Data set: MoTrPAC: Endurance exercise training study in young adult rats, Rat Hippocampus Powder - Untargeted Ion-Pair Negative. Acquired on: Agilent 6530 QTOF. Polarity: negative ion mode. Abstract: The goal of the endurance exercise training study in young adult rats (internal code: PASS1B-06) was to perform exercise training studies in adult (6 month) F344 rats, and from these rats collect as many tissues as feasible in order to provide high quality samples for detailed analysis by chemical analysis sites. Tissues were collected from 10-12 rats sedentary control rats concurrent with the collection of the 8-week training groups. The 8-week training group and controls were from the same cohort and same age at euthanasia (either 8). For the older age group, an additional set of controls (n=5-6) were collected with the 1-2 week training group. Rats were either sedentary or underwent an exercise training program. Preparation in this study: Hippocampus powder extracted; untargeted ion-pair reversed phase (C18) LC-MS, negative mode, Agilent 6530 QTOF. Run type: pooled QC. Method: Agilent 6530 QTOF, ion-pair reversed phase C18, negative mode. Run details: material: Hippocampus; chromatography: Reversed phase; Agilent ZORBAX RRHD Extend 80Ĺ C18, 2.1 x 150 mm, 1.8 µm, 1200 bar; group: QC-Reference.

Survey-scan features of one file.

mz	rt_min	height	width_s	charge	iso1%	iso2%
611.997	1.80	9.6e2	9	-	-	-
659.037	1.80	9.6e2	8	-	-	-
605.982	1.80	8.1e2	12	-	-	-
650.928	1.80	7.2e2	13	-	-	-
491.015	1.80	7.2e2	5	-	-	-
1079.935	1.80	7.1e2	29	-	-	-
306.033	1.80	6.0e2	8	-	-	-
645.997	1.81	1.1e3	15	-	-	-
375.134	1.81	1.0e3	5	-	-	-
647.995	1.81	1.0e3	11	-	-	-
653.025	1.81	7.8e2	9	-	-	-
523.980	1.81	7.1e2	9	-	-	-
512.030	1.81	7.1e2	11	-	-	-
663.978	1.81	6.9e2	16	-	-	-
481.994	1.81	6.7e2	11	-	-	-
1155.962	1.81	6.5e2	14	-	-	-
817.024	1.81	6.3e2	9	-	-	-
470.038	1.83	1.6e3	9	-	-	-
599.962	1.83	8.7e2	14	-	-	-
721.980	1.83	6.7e2	16	-	-	-
563.996	1.85	1.2e3	11	-	-	-
1051.946	1.85	1.1e3	20	-	-	-
565.992	1.85	1.1e3	17	-	-	-
464.019	1.85	9.0e2	22	-	-	-
620.994	1.85	7.1e2	16	-	-	-
628.028	1.85	6.9e2	14	-	-	-
655.022	1.85	6.3e2	10	-	-	-
652.015	1.86	8.2e2	9	-	-	-
588.012	1.86	7.9e2	14	-	-	-
681.967	1.86	6.4e2	8	-	-	-
705.949	1.86	6.0e2	11	-	-	-
1039.935	1.88	7.7e2	28	-	-	-
132.924	1.88	6.0e2	8	-	-	-
141.017	1.90	1.8e3	20	-	-	-
505.000	1.90	1.1e3	13	-	-	-
805.981	1.90	8.2e2	15	-	-	-
217.003	1.91	1.6e3	36	-	-	-
558.967	1.91	1.3e3	18	-	-	-
632.955	1.91	1.3e3	19	-	-	-
614.923	1.91	1.0e3	16	-	-	-
914.923	1.91	7.0e2	8	-	-	-
532.919	1.91	6.9e2	18	-	-	-
780.943	1.91	6.4e2	10	-	-	-
658.950	1.93	1.3e3	10	-	-	-
669.000	1.95	8.6e2	10	-	-	-
712.880	1.95	8.3e2	4	-	-	-
796.962	1.96	1.6e3	13	-	-	-
738.954	1.96	1.3e3	14	-	-	-
802.977	1.96	1.0e3	14	-	-	-
576.945	1.96	8.9e2	8	-	-	-
922.948	1.96	8.4e2	8	-	-	-
727.996	1.96	8.0e2	11	-	-	-
564.986	1.96	7.8e2	18	-	-	-
858.922	1.96	7.7e2	12	-	-	-
652.925	1.96	6.7e2	7	-	-	-
720.973	1.98	1.6e3	15	-	-	-
678.954	1.98	9.7e2	5	-	-	-
822.948	1.98	8.1e2	8	-	-	-
716.954	1.98	8.0e2	11	-	-	-
718.916	1.98	7.6e2	10	-	-	-
772.909	1.98	7.5e2	7	-	-	-
422.997	1.98	7.0e2	28	-	-	-
872.889	1.98	6.6e2	11	-	-	-
718.981	1.98	6.6e2	5	-	-	-
762.958	1.98	6.1e2	11	-	-	-
474.968	2.00	1.5e3	19	-	-	-
598.958	2.00	1.5e3	15	-	-	-
714.959	2.00	1.4e3	15	-	-	-
732.935	2.00	1.2e3	20	1	62	76
587.003	2.00	1.2e3	17	-	-	-
510.935	2.00	1.1e3	13	-	-	-
690.908	2.00	9.1e2	12	-	-	-
534.914	2.00	8.7e2	9	-	-	-
634.956	2.00	8.6e2	6	-	-	-
814.942	2.00	8.4e2	13	-	-	-
896.929	2.00	7.3e2	13	-	-	-
708.880	2.00	6.6e2	10	-	-	-
498.983	2.01	1.6e3	13	-	-	-
381.010	2.01	1.5e3	13	-	-	-
662.987	2.01	1.4e3	9	-	-	-
627.018	2.01	1.3e3	16	-	-	-
234.977	2.01	9.9e2	13	-	-	-
604.975	2.01	8.2e2	13	-	-	-
614.977	2.01	7.2e2	7	-	-	-
918.923	2.01	6.4e2	12	-	-	-
621.002	2.03	2.0e3	15	-	-	-
480.985	2.03	1.9e3	11	-	-	-
456.996	2.03	1.5e3	11	-	-	-
562.986	2.03	1.5e3	20	-	-	-
374.995	2.03	1.3e3	11	-	-	-
516.954	2.03	9.8e2	20	-	-	-
816.925	2.03	9.1e2	11	-	-	-
722.967	2.03	9.0e2	17	-	-	-
518.950	2.03	8.9e2	12	-	-	-
798.942	2.03	8.5e2	6	-	-	-
634.881	2.03	8.2e2	18	-	-	-
744.988	2.03	8.2e2	16	-	-	-
785.007	2.03	7.9e2	10	-	-	-
714.892	2.03	7.9e2	16	-	-	-
628.881	2.03	7.3e2	5	-	-	-
